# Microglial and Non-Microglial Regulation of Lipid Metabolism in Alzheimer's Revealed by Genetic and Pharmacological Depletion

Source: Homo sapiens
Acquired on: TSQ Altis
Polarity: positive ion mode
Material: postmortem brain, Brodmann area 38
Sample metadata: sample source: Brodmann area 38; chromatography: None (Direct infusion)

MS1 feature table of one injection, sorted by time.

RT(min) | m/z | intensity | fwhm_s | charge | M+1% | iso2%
6.59 | 866.1 | 3.0e5 | 18 | - | - | -
6.60 | 650.8 | 3.4e5 | 10 | - | - | -
6.60 | 869.9 | 3.0e5 | 25 | - | - | -
6.61 | 956.3 | 5.5e5 | 7 | - | - | -
6.61 | 639.5 | 4.0e5 | 22 | - | - | -
6.63 | 846.9 | 4.1e5 | 11 | - | - | -
6.63 | 919.7 | 4.1e5 | 10 | - | - | -
6.64 | 956.6 | 4.9e5 | 10 | - | - | -
6.64 | 746.2 | 3.9e5 | 24 | - | - | -
6.64 | 677.1 | 3.0e5 | 10 | - | - | -
6.65 | 824.3 | 5.0e5 | 10 | 1 | 68 | -
6.65 | 689.5 | 3.7e5 | 25 | - | - | -
6.65 | 826.7 | 3.4e5 | 9 | - | - | -
6.65 | 620.8 | 3.3e5 | 5 | - | - | -
6.65 | 604.2 | 3.2e5 | 10 | - | - | -
6.67 | 828.0 | 5.3e5 | 8 | - | - | -
6.67 | 750.4 | 5.2e5 | 53 | - | - | -
6.67 | 773.8 | 4.0e5 | 10 | - | - | -
6.67 | 610.0 | 3.4e5 | 16 | - | - | -
6.68 | 733.4 | 6.4e5 | 18 | - | - | -
6.68 | 651.3 | 5.7e5 | 25 | 1 | 65 | -
6.68 | 635.7 | 4.1e5 | 26 | - | - | -
6.68 | 647.1 | 3.8e5 | 21 | - | - | -
6.68 | 722.8 | 3.2e5 | 7 | - | - | -
6.69 | 860.6 | 6.3e5 | 84 | - | - | -
6.69 | 621.2 | 5.0e5 | 68 | - | - | -
6.69 | 913.6 | 4.3e5 | 6 | - | - | -
6.69 | 645.8 | 4.2e5 | 14 | - | - | -
6.69 | 660.1 | 3.6e5 | 12 | - | - | -
6.69 | 726.3 | 3.6e5 | 4 | - | - | -
6.69 | 886.5 | 3.4e5 | 41 | - | - | -
6.69 | 904.7 | 3.4e5 | 21 | 1 | 84 | -
6.69 | 688.2 | 3.2e5 | 11 | - | - | -
6.71 | 807.7 | 4.9e5 | 25 | - | - | -
6.71 | 772.3 | 4.7e5 | 6 | - | - | -
6.71 | 710.1 | 4.3e5 | 7 | - | - | -
6.71 | 613.7 | 3.6e5 | 25 | - | - | -
6.71 | 644.9 | 3.4e5 | 8 | - | - | -
6.71 | 671.1 | 3.3e5 | 8 | - | - | -
6.72 | 684.4 | 7.8e5 | 5 | - | - | -
6.72 | 712.8 | 4.0e5 | 6 | - | - | -
6.73 | 787.7 | 6.2e5 | 4 | - | - | -
6.73 | 923.3 | 5.4e5 | 5 | - | - | -
6.73 | 705.4 | 3.5e5 | 13 | - | - | -
6.73 | 901.6 | 3.5e5 | 33 | - | - | -
6.73 | 857.3 | 3.3e5 | 8 | 1 | 77 | -
6.73 | 635.2 | 3.0e5 | 20 | - | - | -
6.73 | 654.1 | 3.0e5 | 8 | - | - | -
6.75 | 850.8 | 5.1e5 | 8 | - | - | -
6.75 | 922.5 | 4.6e5 | 14 | - | - | -
6.75 | 631.1 | 4.2e5 | 17 | - | - | -
6.75 | 674.9 | 3.9e5 | 13 | 1 | 65 | -
6.75 | 920.4 | 3.7e5 | 6 | - | - | -
6.76 | 716.1 | 3.9e5 | 11 | - | - | -
6.77 | 651.4 | 6.7e5 | 9 | - | - | -
6.77 | 725.2 | 4.6e5 | 14 | - | - | -
6.77 | 962.9 | 4.1e5 | 2 | 1 | 65 | -
6.77 | 607.6 | 3.1e5 | 7 | - | - | -
6.79 | 711.4 | 1.4e6 | 3 | - | - | -
6.79 | 892.3 | 3.5e5 | 17 | - | - | -
6.79 | 622.4 | 3.5e5 | 38 | - | - | -
6.80 | 830.0 | 3.5e5 | 9 | - | - | -
6.80 | 709.9 | 3.1e5 | 5 | - | - | -
6.80 | 826.1 | 3.1e5 | 5 | - | - | -
6.81 | 641.9 | 4.2e5 | 11 | - | - | -
6.81 | 684.7 | 3.7e5 | 10 | - | - | -
6.83 | 638.7 | 4.4e5 | 10 | - | - | -
6.83 | 640.6 | 4.0e5 | 7 | - | - | -
6.83 | 721.0 | 3.0e5 | 11 | - | - | -
6.84 | 660.6 | 3.6e5 | 12 | - | - | -
6.84 | 665.3 | 3.1e5 | 4 | - | - | -
6.85 | 664.5 | 3.2e5 | 5 | - | - | -
6.85 | 668.1 | 3.0e5 | 8 | - | - | -
6.87 | 653.7 | 4.8e5 | 5 | - | - | -
6.88 | 649.3 | 3.8e5 | 5 | - | - | -
6.88 | 629.3 | 3.6e5 | 3 | - | - | -
6.89 | 751.8 | 5.1e5 | 12 | - | - | -
6.89 | 612.5 | 3.3e5 | 10 | - | - | -
6.91 | 780.3 | 1.2e6 | 10 | - | - | -
6.95 | 747.5 | 4.6e5 | 19 | - | - | -
